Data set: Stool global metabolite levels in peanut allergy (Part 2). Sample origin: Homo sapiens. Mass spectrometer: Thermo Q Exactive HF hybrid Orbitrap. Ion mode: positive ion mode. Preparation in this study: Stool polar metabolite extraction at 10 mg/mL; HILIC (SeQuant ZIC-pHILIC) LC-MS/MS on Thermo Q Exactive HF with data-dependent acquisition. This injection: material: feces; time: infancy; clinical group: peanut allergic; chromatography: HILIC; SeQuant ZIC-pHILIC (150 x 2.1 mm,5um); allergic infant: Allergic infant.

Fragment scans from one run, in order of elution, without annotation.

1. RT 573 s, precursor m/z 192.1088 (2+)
#m/z 相対強度
192.1085 13
174.0853 70
156.0750 15
146.0814 7
145.0998 100
130.0677 26
127.0763 21
114.0730 4
101.0698 21
98.0783 52

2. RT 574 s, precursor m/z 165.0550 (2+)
#m/z 相対強度
165.0547 11
147.0442 27
123.0444 100
121.0650 2
119.0495 35
105.0452 7
103.0546 3
95.0498 47
91.0549 14
77.0394 3
53.0395 4

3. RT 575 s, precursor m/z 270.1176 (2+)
#m/z 相対強度
253.0891 4
180.0867 5
163.0603 29
145.0497 100
127.0392 27
109.0289 4
97.0290 14
91.0397 8
85.0291 73
81.0341 3
73.0291 3
69.0343 11
61.0292 5
57.0343 4

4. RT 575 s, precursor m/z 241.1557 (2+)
#m/z 相対強度
241.1549 100
196.0970 1
128.1072 1
84.0815 6
70.0659 2
58.0660 12

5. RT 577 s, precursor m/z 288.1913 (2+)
#m/z 相対強度
288.1920 100
271.1663 3
270.1812 2
188.1761 2
175.1189 2
172.0971 2
171.1492 2
158.0808 2
127.0396 1
100.0762 38
100.0400 1
85.0292 3
84.0815 1
72.0816 2
70.0660 7
58.0659 2

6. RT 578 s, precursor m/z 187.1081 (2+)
#m/z 相対強度
187.1080 29
116.0710 100
70.0660 30

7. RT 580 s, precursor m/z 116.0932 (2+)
#m/z 相対強度
70.0659 100

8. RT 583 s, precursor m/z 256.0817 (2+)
#m/z 相対強度
133.0497 8
124.0397 100
115.0394 3
97.0290 8
96.0452 2
85.0289 3
80.0502 4
57.0344 3

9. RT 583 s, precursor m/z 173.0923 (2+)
#m/z 相対強度
173.0923 33
70.0660 100

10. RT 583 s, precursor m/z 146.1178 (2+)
#m/z 相対強度
146.1177 100
100.0762 7
87.0448 51
60.0817 28

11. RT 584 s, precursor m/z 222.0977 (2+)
#m/z 相対強度
222.0970 11
204.0869 100
186.0762 80
176.0925 13
168.0655 28
158.0814 18
144.0657 81
140.0711 11
138.0550 55
126.0552 22
120.0660 5
98.0605 17
96.0449 17
87.0322 11
85.0294 4
84.0454 12
70.0659 8
56.0505 8

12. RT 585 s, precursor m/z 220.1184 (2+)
#m/z 相対強度
220.1181 100
202.1084 3
184.0967 5
161.0443 7
160.0971 13
143.0339 13
142.0865 8
120.0660 5
118.0866 8
112.0762 4
101.0603 11
100.0766 6
99.0083 8
98.0605 2
86.0608 2
84.0813 4
60.0453 4
55.0551 10

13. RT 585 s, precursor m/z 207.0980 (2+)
#m/z 相対強度
207.0976 18
189.0870 30
120.0658 23
106.0503 12
102.0555 2
88.9008 2
84.9461 2
84.9061 3
81.2119 2
81.1742 2
77.7834 2
77.7184 3
77.6834 2
74.0608 100
73.0656 6
60.0453 19
57.0343 2
56.0505 15

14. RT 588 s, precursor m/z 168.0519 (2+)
#m/z 相対強度
168.0518 100
151.0253 1
140.0568 18
138.0549 5
126.0555 1
126.0303 1
123.0305 6
112.0623 9
98.0356 2
96.0449 3
86.3562 1
82.5939 1
79.0686 1
77.9374 1
75.7123 1
70.0408 3
69.0093 3
55.0301 3

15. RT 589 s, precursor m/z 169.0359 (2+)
#m/z 相対強度
169.0359 100
152.0708 22
152.0097 5
141.0409 12
134.0602 8
132.0598 1
126.0304 6
124.0149 1
121.7754 1
107.8745 1
98.0357 3
96.0198 5
93.4909 1
85.2364 1
77.9382 1
70.0408 5
69.0091 3
55.0300 3

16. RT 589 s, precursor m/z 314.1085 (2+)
#m/z 相対強度
296.0705 25
279.0712 100
261.0605 53
243.0495 19
224.0526 3
145.0498 40
127.0393 46
109.0288 60
99.0444 5
97.0290 61
89.0238 8
85.0292 17
84.9235 3
81.0342 11
71.0135 7
69.0343 34
55.0187 3
53.0396 4

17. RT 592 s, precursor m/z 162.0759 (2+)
#m/z 相対強度
103.0395 100
102.0919 46
85.0291 57
60.0817 95
59.0738 6
58.0660 9
57.0343 14

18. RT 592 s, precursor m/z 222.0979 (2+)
#m/z 相対強度
222.0981 7
204.0868 95
186.0762 71
176.0924 6
168.0654 51
158.0814 8
144.0658 66
138.0552 100
131.5954 6
126.0554 51
107.8769 6
98.0612 19
96.0452 21
87.0324 6
84.0452 20
77.8815 6
69.0343 7
56.0505 7

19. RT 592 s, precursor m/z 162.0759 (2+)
#m/z 相対強度
103.0395 98
102.0919 47
85.0291 54
60.0817 100
59.0738 5
58.0660 7
57.0344 11

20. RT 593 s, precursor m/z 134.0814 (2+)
#m/z 相対強度
134.0815 23
116.0710 22
99.0445 5
98.0969 3
88.0764 62
74.0245 100
71.0501 5
70.0660 34

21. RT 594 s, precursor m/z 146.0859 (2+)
#m/z 相対強度
87.0448 100
60.0817 55

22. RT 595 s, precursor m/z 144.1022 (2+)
#m/z 相対強度
144.1021 100
59.0738 20
58.0660 50

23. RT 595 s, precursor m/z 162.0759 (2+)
#m/z 相対強度
103.0395 100
102.0919 48
85.0291 57
60.0816 94
59.0737 5
58.0659 8
57.0344 14

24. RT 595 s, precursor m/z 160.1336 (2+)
#m/z 相対強度
160.1334 100
142.0865 6
114.0918 1
114.0552 2
101.0603 18
96.0814 8
83.0499 4
60.0817 16
59.0500 3
58.0663 1
55.0552 17

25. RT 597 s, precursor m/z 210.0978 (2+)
#m/z 相対強度
193.0710 100
192.0897 4
163.0929 4
157.0500 47
147.0654 68
145.0813 17
139.0391 21
129.0550 47
116.0839 4
111.0445 26
95.0498 23
85.4675 3
85.4046 3
85.0293 4
83.0500 21
81.6810 4
69.0344 12
67.0553 6

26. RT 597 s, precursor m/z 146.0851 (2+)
#m/z 相対強度
87.0448 100
60.0817 54

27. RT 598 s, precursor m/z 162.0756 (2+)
#m/z 相対強度
103.0396 100
102.0919 48
85.0292 61
60.0817 98
59.0741 4
58.0660 7
57.0343 15

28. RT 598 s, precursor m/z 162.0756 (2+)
#m/z 相対強度
103.0394 100
102.0918 46
85.0291 54
60.0816 100
59.0738 8
58.0659 8
57.0344 12

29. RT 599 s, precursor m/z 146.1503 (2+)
#m/z 相対強度
87.0448 100
60.0817 59

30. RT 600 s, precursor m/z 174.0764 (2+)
#m/z 相対強度
174.0763 47
128.0709 100
114.0558 4
82.0659 35
55.0551 14
